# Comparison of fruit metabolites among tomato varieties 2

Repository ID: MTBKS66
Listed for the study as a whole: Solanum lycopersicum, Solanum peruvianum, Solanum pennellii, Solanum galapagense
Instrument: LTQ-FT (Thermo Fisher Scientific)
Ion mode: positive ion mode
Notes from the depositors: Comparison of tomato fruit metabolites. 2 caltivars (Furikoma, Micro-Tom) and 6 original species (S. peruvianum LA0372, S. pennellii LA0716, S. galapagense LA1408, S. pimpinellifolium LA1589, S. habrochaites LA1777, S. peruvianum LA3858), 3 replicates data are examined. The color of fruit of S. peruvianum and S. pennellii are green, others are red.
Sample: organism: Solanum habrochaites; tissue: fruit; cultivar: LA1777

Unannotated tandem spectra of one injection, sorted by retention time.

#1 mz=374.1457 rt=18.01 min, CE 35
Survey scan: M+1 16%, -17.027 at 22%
{145.011, 4%};{177.101, 49%};{180.075, 3%};{195.027, 100%};{212.083, 5%};{339.221, 2%};{356.038, 1%}

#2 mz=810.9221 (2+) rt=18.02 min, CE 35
{665.753, 12%};{680.060, 79%};{722.438, 14%};{723.229, 11%};{736.322, 100%};{737.097, 74%};{788.088, 28%};{793.602, 12%};{1164.493, 28%};{1165.552, 13%}

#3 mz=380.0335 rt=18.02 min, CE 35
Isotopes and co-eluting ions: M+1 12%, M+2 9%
{311.982, 100%}

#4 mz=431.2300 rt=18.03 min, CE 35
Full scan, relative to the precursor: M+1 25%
{137.056, 43%};{179.100, 75%};{255.192, 71%};{338.168, 33%};{386.292, 41%};{395.013, 33%};{399.022, 33%};{412.790, 74%};{413.444, 56%};{422.039, 100%}

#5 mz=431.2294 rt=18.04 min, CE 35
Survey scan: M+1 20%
{178.909, 30%};{253.135, 17%};{255.059, 37%};{338.003, 17%};{394.941, 37%};{399.372, 69%};{403.457, 19%};{413.245, 100%};{415.149, 40%};{422.916, 41%}

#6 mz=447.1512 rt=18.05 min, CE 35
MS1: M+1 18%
{247.204, 55%};{270.808, 63%};{285.151, 100%};{329.830, 38%};{367.067, 71%};{383.051, 69%};{401.279, 47%};{429.286, 62%};{435.076, 35%};{437.673, 45%}

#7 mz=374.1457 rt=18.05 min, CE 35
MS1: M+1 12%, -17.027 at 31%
{145.007, 3%};{177.097, 46%};{180.123, 3%};{195.007, 100%};{211.934, 6%};{338.926, 5%}

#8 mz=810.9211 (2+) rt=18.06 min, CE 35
{665.827, 16%};{679.834, 53%};{680.534, 44%};{722.402, 13%};{736.309, 100%};{736.979, 90%};{788.110, 34%};{793.585, 13%};{1164.499, 25%};{1165.500, 20%}

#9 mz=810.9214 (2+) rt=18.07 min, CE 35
{666.121, 25%};{679.779, 46%};{680.480, 40%};{722.567, 26%};{736.305, 100%};{736.959, 90%};{788.058, 28%};{793.106, 17%};{1164.496, 27%};{1165.473, 16%}

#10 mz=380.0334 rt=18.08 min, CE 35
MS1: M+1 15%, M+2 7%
{311.967, 100%}

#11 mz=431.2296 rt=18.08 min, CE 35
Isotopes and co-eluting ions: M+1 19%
{179.134, 16%};{228.110, 10%};{255.168, 24%};{291.223, 14%};{342.124, 10%};{366.074, 28%};{399.319, 24%};{408.477, 16%};{413.329, 100%};{421.942, 25%}

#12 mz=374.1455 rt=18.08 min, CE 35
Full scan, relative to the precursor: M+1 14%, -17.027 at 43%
{177.209, 58%};{195.118, 100%};{211.916, 5%};{292.112, 2%};{310.215, 18%};{337.704, 3%};{339.122, 3%};{356.411, 5%};{362.431, 2%};{364.828, 4%}

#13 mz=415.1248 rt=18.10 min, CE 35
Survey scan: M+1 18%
{147.132, 91%};{254.168, 44%};{284.228, 40%};{298.757, 29%};{323.117, 83%};{348.839, 28%};{360.752, 39%};{386.834, 35%};{397.166, 100%};{405.737, 36%}

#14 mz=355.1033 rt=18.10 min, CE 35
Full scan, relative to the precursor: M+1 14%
{145.060, 4%};{163.031, 100%}

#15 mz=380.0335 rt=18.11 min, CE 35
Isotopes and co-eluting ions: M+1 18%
{311.425, 11%};{312.028, 100%}

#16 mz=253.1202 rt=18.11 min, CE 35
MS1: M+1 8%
{117.082, 4%};{133.091, 2%};{147.013, 3%};{155.102, 100%};{179.145, 2%};{207.160, 3%};{208.191, 5%};{217.126, 2%};{225.093, 1%};{235.132, 6%}

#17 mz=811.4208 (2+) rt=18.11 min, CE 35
{666.523, 14%};{679.889, 12%};{680.532, 47%};{722.911, 17%};{736.791, 100%};{737.484, 30%};{788.314, 19%};{793.566, 10%};{1165.514, 21%};{1222.501, 9%}

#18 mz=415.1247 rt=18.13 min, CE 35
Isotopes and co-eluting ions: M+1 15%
{147.073, 37%};{238.955, 50%};{302.345, 15%};{323.037, 51%};{355.345, 16%};{357.766, 22%};{369.278, 14%};{396.861, 74%};{398.454, 19%};{405.932, 100%}

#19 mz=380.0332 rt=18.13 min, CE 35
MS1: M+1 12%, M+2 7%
{311.889, 100%}

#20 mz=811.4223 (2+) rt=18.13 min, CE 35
{666.204, 14%};{680.260, 50%};{680.997, 19%};{722.765, 16%};{736.730, 100%};{737.423, 38%};{788.502, 25%};{793.614, 13%};{1164.492, 9%};{1165.503, 19%}

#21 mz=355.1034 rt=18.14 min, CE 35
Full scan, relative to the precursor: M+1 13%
{145.108, 4%};{163.041, 100%};{193.205, 1%};{309.906, 2%};{337.084, 2%}

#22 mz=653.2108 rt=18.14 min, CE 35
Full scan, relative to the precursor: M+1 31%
{461.272, 28%};{472.798, 62%};{520.406, 27%};{555.274, 27%};{578.596, 36%};{588.583, 32%};{594.207, 27%};{607.295, 66%};{621.328, 26%};{635.023, 100%}

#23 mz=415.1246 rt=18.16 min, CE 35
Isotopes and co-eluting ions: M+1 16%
{147.092, 20%};{232.842, 32%};{238.972, 41%};{318.666, 26%};{379.737, 33%};{397.067, 100%};{397.991, 23%};{399.799, 23%};{401.115, 30%};{405.802, 28%}

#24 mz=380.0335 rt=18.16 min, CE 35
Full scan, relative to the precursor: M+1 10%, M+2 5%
{311.951, 100%}

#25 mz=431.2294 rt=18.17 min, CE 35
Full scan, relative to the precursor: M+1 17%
{250.928, 39%};{255.086, 30%};{325.226, 33%};{341.322, 53%};{343.049, 68%};{350.124, 41%};{381.818, 74%};{413.084, 100%};{422.151, 61%};{423.134, 31%}

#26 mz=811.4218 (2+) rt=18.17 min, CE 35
{666.201, 12%};{680.207, 47%};{680.935, 19%};{722.722, 13%};{736.770, 100%};{737.445, 35%};{788.508, 23%};{1164.474, 7%};{1165.501, 19%};{1166.547, 8%}

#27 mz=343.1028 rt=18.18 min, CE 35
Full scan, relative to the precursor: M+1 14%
{250.180, 20%};{283.014, 45%};{299.067, 47%};{307.137, 31%};{308.375, 35%};{319.784, 42%};{325.109, 73%};{326.678, 29%};{328.752, 19%};{334.228, 100%}

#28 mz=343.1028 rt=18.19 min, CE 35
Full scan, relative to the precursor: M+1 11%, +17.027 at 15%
{271.185, 12%};{275.039, 12%};{280.307, 12%};{292.040, 15%};{312.329, 36%};{325.015, 100%};{325.961, 25%};{332.292, 15%};{334.332, 69%};{335.401, 14%}

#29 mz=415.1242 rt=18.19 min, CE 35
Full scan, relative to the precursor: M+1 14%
{147.006, 52%};{197.249, 39%};{252.206, 34%};{254.297, 96%};{323.146, 100%};{360.795, 75%};{369.105, 59%};{396.317, 42%};{397.239, 95%};{405.982, 54%}

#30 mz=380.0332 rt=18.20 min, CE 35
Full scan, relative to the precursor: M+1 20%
{311.955, 100%}
